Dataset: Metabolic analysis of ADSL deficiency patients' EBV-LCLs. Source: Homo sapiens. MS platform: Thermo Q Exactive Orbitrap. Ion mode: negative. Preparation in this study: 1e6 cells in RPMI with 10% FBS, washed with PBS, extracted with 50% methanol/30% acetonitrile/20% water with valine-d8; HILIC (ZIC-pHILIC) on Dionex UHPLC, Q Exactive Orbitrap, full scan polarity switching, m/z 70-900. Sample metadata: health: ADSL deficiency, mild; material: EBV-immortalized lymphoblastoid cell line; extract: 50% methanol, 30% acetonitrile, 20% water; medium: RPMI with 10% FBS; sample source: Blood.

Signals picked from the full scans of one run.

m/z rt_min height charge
152.012 11.15 1.3e6 -
228.064 11.15 1.2e6 1
78.959 11.15 9.8e5 -
146.046 11.19 2.2e6 -
169.098 11.25 1.5e6 1
145.062 11.25 8.8e5 1
94.981 11.29 1.1e7 -
341.109 11.31 2.2e6 1
94.981 11.40 1.2e7 -
154.947 11.42 7.3e5 -
100.986 11.44 2.6e6 -
94.981 11.46 1.1e7 -
172.958 11.46 5.4e6 -
117.019 11.48 3.6e6 1
90.971 11.53 1.1e6 -
147.030 11.57 4.9e6 1
101.061 11.63 2.3e6 -
115.077 11.63 1.8e6 -
359.120 11.65 1.8e6 1
215.033 11.65 8.8e5 1
179.056 11.67 3.3e7 1
145.014 11.67 2.8e6 1
161.046 11.67 1.0e6 1
606.075 11.69 1.1e7 1
302.534 11.69 1.4e6 2
101.025 11.69 1.3e6 1
628.058 11.69 1.2e6 1
116.929 11.71 7.7e5 -
101.061 11.78 2.3e6 -
121.030 11.78 1.0e6 -
115.077 11.82 1.8e6 -
116.929 11.82 9.5e5 -
94.981 11.84 1.1e7 -
100.986 11.84 2.5e6 1
90.971 11.84 1.1e6 -
102.056 11.84 1.1e6 -
96.970 11.90 3.3e6 -
194.906 11.90 1.7e6 -
347.040 11.90 1.4e6 1
140.012 11.95 4.3e6 1
191.020 11.95 1.7e6 1
333.060 11.95 1.5e6 1
170.997 11.95 8.9e5 -
196.895 11.97 4.9e6 -
78.959 11.97 4.2e6 -
200.986 11.97 1.2e6 -
96.970 11.99 9.5e7 -
194.937 11.99 7.9e5 -
237.989 12.01 9.6e5 -
314.881 12.01 8.3e5 -
78.959 12.07 2.0e7 -
133.014 12.11 6.7e7 1
115.004 12.11 5.0e6 1
96.966 12.11 2.3e6 -
87.045 12.11 1.5e6 -
230.991 12.11 1.2e6 -
176.936 12.14 6.2e7 1
292.924 12.14 3.5e7 -
426.023 12.14 7.9e6 1
414.847 12.14 2.9e6 1
512.823 12.14 2.8e6 1
158.925 12.14 1.5e6 -
198.918 12.14 1.1e6 -
610.801 12.14 9.8e5 -
294.928 12.14 9.8e5 -
524.000 12.14 9.3e5 -
390.901 12.16 5.9e6 -
96.973 12.16 2.1e6 -
412.883 12.18 3.4e6 -
96.967 12.18 1.9e6 -
194.955 12.18 9.9e5 -
314.906 12.20 4.4e6 -
488.878 12.20 1.8e6 -
128.035 12.20 1.4e6 1
96.979 12.20 1.2e6 -
510.860 12.20 1.2e6 -
178.940 12.20 8.6e5 -
94.981 12.22 4.5e6 -
96.970 12.24 2.7e8 1
194.946 12.24 1.4e8 -
78.959 12.24 2.0e7 -
174.947 12.24 9.7e6 -
254.914 12.24 9.4e6 -
196.951 12.24 2.5e6 -
101.061 12.24 2.4e6 -
136.962 12.24 1.1e6 -
308.058 12.24 7.3e5 -
334.880 12.26 4.0e6 1
236.903 12.26 1.7e6 -
138.020 12.26 9.5e5 -
216.929 12.28 6.3e6 -
96.980 12.28 1.1e6 -
445.054 12.28 1.0e6 1
96.963 12.28 7.5e5 -
194.956 12.30 9.3e5 -
96.973 12.35 1.8e6 -
96.975 12.35 7.4e5 -
115.077 12.37 1.8e6 -
168.991 12.39 2.0e6 -
96.974 12.39 9.2e5 -
